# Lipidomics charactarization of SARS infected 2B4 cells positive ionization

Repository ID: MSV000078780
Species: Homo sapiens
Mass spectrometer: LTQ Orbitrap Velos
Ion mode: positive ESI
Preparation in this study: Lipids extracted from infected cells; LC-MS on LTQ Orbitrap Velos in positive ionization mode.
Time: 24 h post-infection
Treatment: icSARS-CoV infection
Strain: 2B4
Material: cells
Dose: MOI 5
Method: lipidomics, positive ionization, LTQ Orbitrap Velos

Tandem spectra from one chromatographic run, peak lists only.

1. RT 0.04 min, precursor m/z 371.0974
91.057 [157] 149.043 [34] 266.998 [48] 268.976 [82] 281.049 [42] 285.007 [999] 299.059 [57] 355.067 [390]

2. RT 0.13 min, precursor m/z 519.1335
107.966 [999] 123.939 [179] 133.981 [112] 138.101 [83] 146.980 [94] 158.963 [411] 164.919 [191] 224.961 [80] 226.912 [83] 236.950 [81] 264.883 [91] 332.222 [76] 364.861 [176] 440.835 [107] 490.091 [127] 491.081 [180]

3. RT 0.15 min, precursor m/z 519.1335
247.045 [64] 281.015 [143] 377.236 [49] 379.879 [106] 382.903 [350] 383.849 [111] 404.895 [293] 405.894 [98] 414.953 [50] 421.255 [49] 422.896 [70] 430.465 [54] 433.089 [48] 433.893 [519] 434.845 [167] 442.780 [48] 446.973 [64] 455.354 [63] 455.969 [243] 456.919 [137] 458.049 [51] 458.999 [129] 460.958 [67] 462.180 [53] 463.083 [50] 474.125 [54] 475.075 [160] 475.884 [64] 477.835 [109] 483.150 [60] 491.101 [56] 500.915 [999] 501.898 [389] 503.011 [334] 507.358 [157] 510.323 [54]

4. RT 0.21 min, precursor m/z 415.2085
91.039 [37] 119.032 [999] 126.974 [75] 133.001 [49] 247.064 [30] 259.046 [32] 277.059 [74] 279.020 [44] 295.077 [275] 397.230 [104]

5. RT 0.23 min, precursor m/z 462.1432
267.240 [29] 355.300 [24] 429.090 [22] 444.051 [168] 445.095 [999] 445.732 [51] 455.658 [31]

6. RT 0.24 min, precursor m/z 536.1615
91.057 [43] 149.044 [522] 167.054 [163] 221.082 [104] 223.062 [74] 225.041 [56] 239.093 [61] 281.049 [621] 283.028 [26] 299.059 [999] 326.963 [34] 341.015 [65] 344.973 [353] 355.067 [23] 359.026 [129] 415.033 [124] 520.914 [24]

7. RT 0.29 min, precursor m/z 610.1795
91.057 [29] 149.044 [134] 167.054 [36] 221.083 [253] 239.093 [142] 268.975 [30] 281.049 [130] 285.007 [363] 299.059 [205] 344.974 [48] 355.067 [999] 400.981 [107] 415.033 [78] 418.992 [70]

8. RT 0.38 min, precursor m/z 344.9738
185.112 [32] 207.085 [21] 213.126 [37] 226.157 [23] 227.144 [25] 233.077 [110] 242.234 [24] 245.114 [45] 281.107 [25] 285.120 [42] 289.203 [37] 299.146 [36] 300.191 [23] 301.145 [43] 303.048 [21] 309.213 [38] 313.200 [30] 315.247 [40] 317.130 [31] 326.204 [92] 327.139 [999] 328.080 [90] 328.997 [114] 335.733 [28]

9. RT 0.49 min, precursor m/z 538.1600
183.975 [33] 281.051 [70] 281.999 [40] 283.084 [67] 339.271 [35] 353.274 [85] 422.400 [47] 433.249 [82] 476.259 [40] 477.249 [68] 478.205 [65] 479.336 [39] 485.367 [34] 492.206 [50] 493.237 [76] 494.215 [126] 495.285 [34] 501.126 [63] 502.241 [103] 503.264 [90] 505.133 [227] 507.482 [33] 510.279 [40] 515.688 [63] 516.567 [53] 519.370 [456] 520.307 [978] 521.180 [999] 522.046 [52] 523.015 [33] 526.424 [131] 527.131 [50] 528.142 [68] 529.083 [342] 529.829 [178] 532.101 [74]

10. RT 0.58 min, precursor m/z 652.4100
309.333 [26] 353.168 [25] 467.343 [129] 507.505 [26] 539.346 [26] 547.404 [32] 573.356 [22] 581.374 [24] 589.429 [24] 590.473 [38] 591.385 [44] 592.362 [44] 593.367 [55] 594.344 [22] 595.922 [24] 599.449 [42] 608.354 [70] 609.389 [74] 610.551 [24] 613.039 [25] 616.345 [69] 617.368 [112] 622.203 [24] 630.081 [35] 631.833 [25] 632.657 [28] 633.705 [82] 634.451 [811] 635.391 [999] 636.316 [82] 639.098 [29] 640.435 [81] 641.246 [29] 643.193 [178] 644.045 [63] 647.090 [28]

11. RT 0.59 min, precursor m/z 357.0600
91.057 [229] 93.053 [28] 95.085 [36] 108.044 [287] 109.100 [32] 123.116 [29] 263.043 [60] 268.993 [59] 269.976 [36] 270.973 [67] 285.007 [360] 286.007 [419] 287.004 [999] 338.211 [144] 339.218 [29] 341.033 [27] 357.064 [245]

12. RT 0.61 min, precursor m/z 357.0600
115.104 [30] 185.054 [24] 211.007 [24] 213.140 [30] 227.102 [50] 229.089 [33] 241.026 [25] 245.112 [54] 247.247 [27] 254.276 [46] 257.221 [23] 264.224 [31] 267.189 [136] 268.048 [41] 268.970 [276] 275.134 [28] 282.283 [22] 283.185 [43] 285.117 [34] 286.977 [28] 295.123 [37] 297.181 [75] 299.190 [27] 300.139 [24] 311.142 [39] 312.364 [22] 313.233 [76] 315.148 [34] 321.273 [100] 322.183 [23] 329.166 [71] 338.252 [104] 339.162 [999] 340.086 [172] 341.082 [53] 347.793 [61]

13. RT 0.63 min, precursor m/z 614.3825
355.128 [43] 357.080 [139] 358.138 [130] 359.095 [162] 415.300 [40] 477.300 [42] 486.882 [39] 494.473 [38] 499.149 [42] 501.350 [59] 516.322 [45] 517.470 [56] 543.374 [40] 551.410 [42] 554.495 [57] 555.192 [64] 568.421 [45] 569.253 [44] 570.383 [125] 571.350 [61] 578.401 [111] 579.374 [137] 582.778 [54] 584.418 [77] 591.167 [47] 592.014 [52] 593.477 [38] 595.011 [79] 596.304 [999] 597.357 [886] 598.326 [87] 601.728 [62] 602.810 [77] 605.139 [198] 605.938 [679] 608.303 [47]

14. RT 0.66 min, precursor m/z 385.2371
163.126 [25] 183.167 [26] 185.066 [23] 191.156 [37] 213.124 [29] 227.061 [70] 229.122 [27] 239.171 [36] 241.097 [26] 247.265 [106] 265.089 [39] 267.184 [34] 271.108 [32] 273.048 [42] 282.246 [30] 285.283 [78] 293.229 [41] 295.094 [33] 296.238 [25] 297.130 [28] 311.209 [36] 324.351 [34] 325.219 [91] 327.162 [31] 339.418 [57] 341.185 [73] 342.180 [38] 343.184 [23] 349.038 [64] 350.039 [25] 357.321 [240] 367.137 [999] 368.152 [233] 369.241 [68] 375.986 [47] 377.060 [60]

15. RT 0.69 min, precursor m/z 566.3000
341.283 [89] 342.312 [97] 353.359 [52] 381.303 [50] 408.728 [49] 424.654 [54] 447.416 [56] 461.308 [67] 468.442 [97] 478.183 [65] 479.064 [52] 491.594 [71] 492.305 [67] 505.359 [61] 506.180 [62] 507.280 [125] 508.327 [53] 520.320 [69] 521.398 [96] 522.362 [117] 523.078 [59] 530.317 [147] 531.315 [179] 535.683 [62] 536.766 [94] 537.761 [66] 539.830 [62] 542.363 [100] 547.332 [55] 548.298 [999] 549.276 [736] 552.053 [92] 553.409 [112] 555.442 [62] 557.188 [619] 557.988 [256]

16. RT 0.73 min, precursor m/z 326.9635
89.114 [21] 133.038 [65] 151.118 [25] 159.070 [22] 171.108 [31] 173.037 [31] 175.015 [93] 177.107 [45] 185.228 [22] 199.152 [24] 201.110 [26] 217.157 [25] 220.912 [37] 227.159 [63] 235.146 [28] 239.136 [22] 250.950 [999] 251.881 [36] 253.220 [120] 267.207 [68] 271.212 [30] 280.350 [21] 281.311 [27] 283.185 [42] 291.211 [47] 297.091 [31] 299.097 [45] 308.104 [161] 309.161 [505] 310.159 [59]

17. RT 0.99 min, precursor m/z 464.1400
108.134 [171] 136.123 [163] 157.048 [168] 161.170 [152] 203.809 [160] 214.900 [139] 238.303 [172] 258.741 [142] 313.148 [175] 368.291 [145] 404.938 [999] 425.683 [165] 443.057 [230] 446.003 [223]

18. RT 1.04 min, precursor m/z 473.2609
207.058 [45] 223.143 [48] 235.131 [46] 252.029 [43] 261.128 [50] 307.152 [81] 319.119 [41] 333.275 [46] 373.017 [77] 375.265 [93] 381.320 [47] 383.119 [42] 393.234 [44] 397.319 [104] 399.319 [82] 400.431 [89] 411.102 [151] 413.181 [194] 414.210 [68] 416.336 [175] 417.298 [138] 429.361 [176] 430.313 [68] 431.233 [266] 435.410 [63] 437.280 [60] 438.181 [149] 445.154 [82] 455.189 [999] 456.187 [332] 457.259 [53] 459.448 [179] 464.312 [329] 465.258 [55] 465.965 [52] 467.482 [53]

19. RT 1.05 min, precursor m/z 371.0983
91.057 [146] 149.044 [31] 266.997 [51] 268.977 [75] 281.049 [30] 285.007 [999] 299.059 [53] 339.035 [26] 355.067 [386]

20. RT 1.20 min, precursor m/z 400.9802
199.050 [72] 201.018 [82] 213.138 [68] 225.002 [49] 228.166 [44] 251.092 [43] 253.235 [40] 255.161 [43] 270.333 [69] 289.126 [55] 299.117 [169] 300.167 [297] 301.198 [66] 305.291 [74] 311.389 [54] 312.829 [92] 319.246 [46] 325.203 [45] 327.041 [104] 329.156 [151] 331.193 [75] 341.354 [222] 343.057 [49] 354.307 [70] 355.245 [110] 357.190 [106] 358.318 [42] 365.187 [129] 366.100 [92] 379.447 [85] 381.303 [45] 382.288 [282] 383.315 [999] 384.292 [271] 385.987 [309] 392.167 [147]

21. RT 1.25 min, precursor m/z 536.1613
149.044 [434] 167.054 [130] 221.083 [108] 223.062 [93] 225.041 [30] 239.093 [52] 281.049 [626] 299.059 [999] 326.964 [32] 341.015 [75] 344.973 [264] 359.025 [152] 415.033 [339] 520.914 [82]

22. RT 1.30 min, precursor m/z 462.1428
418.229 [61] 427.073 [41] 434.230 [27] 443.525 [66] 444.223 [288] 445.106 [999]

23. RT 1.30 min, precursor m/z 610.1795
91.057 [44] 149.044 [125] 167.054 [37] 221.082 [260] 225.041 [23] 239.093 [145] 281.049 [109] 285.007 [388] 299.059 [219] 344.973 [54] 355.067 [999] 400.981 [97] 415.032 [81] 418.991 [66] 425.324 [65]

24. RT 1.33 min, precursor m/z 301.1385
100.923 [24] 122.970 [25] 139.130 [30] 222.868 [26] 240.229 [106] 245.074 [26] 265.928 [27] 291.748 [28] 296.954 [26] 301.140 [999]

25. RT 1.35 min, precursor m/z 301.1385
107.036 [21] 109.094 [32] 119.156 [35] 164.950 [29] 168.060 [40] 171.072 [29] 171.982 [36] 173.179 [39] 175.111 [22] 177.101 [41] 185.231 [44] 189.127 [30] 205.010 [24] 213.150 [56] 219.274 [25] 226.015 [70] 227.127 [49] 239.147 [57] 241.195 [49] 244.067 [125] 245.156 [81] 248.157 [32] 255.189 [111] 257.079 [32] 258.214 [21] 259.077 [82] 265.119 [21] 267.011 [26] 269.098 [31] 273.080 [38] 279.107 [47] 283.108 [999] 284.116 [243] 290.329 [22] 292.683 [39]

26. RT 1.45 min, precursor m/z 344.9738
233.096 [125] 284.071 [21] 285.137 [35] 299.359 [26] 300.192 [25] 301.165 [45] 303.043 [26] 315.055 [34] 326.140 [158] 327.128 [999] 328.098 [108] 328.987 [163] 336.813 [23]

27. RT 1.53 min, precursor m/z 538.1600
280.945 [80] 282.069 [55] 283.002 [93] 339.253 [30] 353.267 [45] 433.220 [43] 504.246 [25] 505.086 [376] 519.239 [34] 520.338 [341] 521.126 [999] 521.955 [42] 529.016 [48]

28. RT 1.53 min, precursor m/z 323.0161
98.983 [22] 251.032 [32] 295.021 [38] 304.022 [101] 305.025 [49] 323.016 [999]

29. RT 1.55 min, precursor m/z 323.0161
97.107 [27] 123.136 [34] 140.005 [35] 141.059 [47] 163.106 [51] 180.991 [29] 185.171 [66] 191.075 [32] 192.155 [27] 205.123 [30] 207.198 [26] 210.926 [178] 213.006 [69] 225.184 [52] 234.110 [26] 235.140 [49] 239.120 [35] 243.138 [66] 249.125 [92] 251.134 [27] 261.132 [34] 263.128 [141] 264.186 [49] 265.262 [46] 267.058 [42] 277.226 [69] 279.124 [103] 281.262 [49] 287.256 [100] 288.024 [77] 291.123 [33] 300.756 [65] 304.122 [105] 305.150 [999] 306.132 [197] 313.677 [134]

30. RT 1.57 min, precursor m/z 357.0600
91.057 [152] 93.053 [35] 108.044 [91] 268.994 [42] 270.974 [77] 285.007 [281] 286.007 [200] 287.004 [999] 341.037 [27] 357.064 [850]
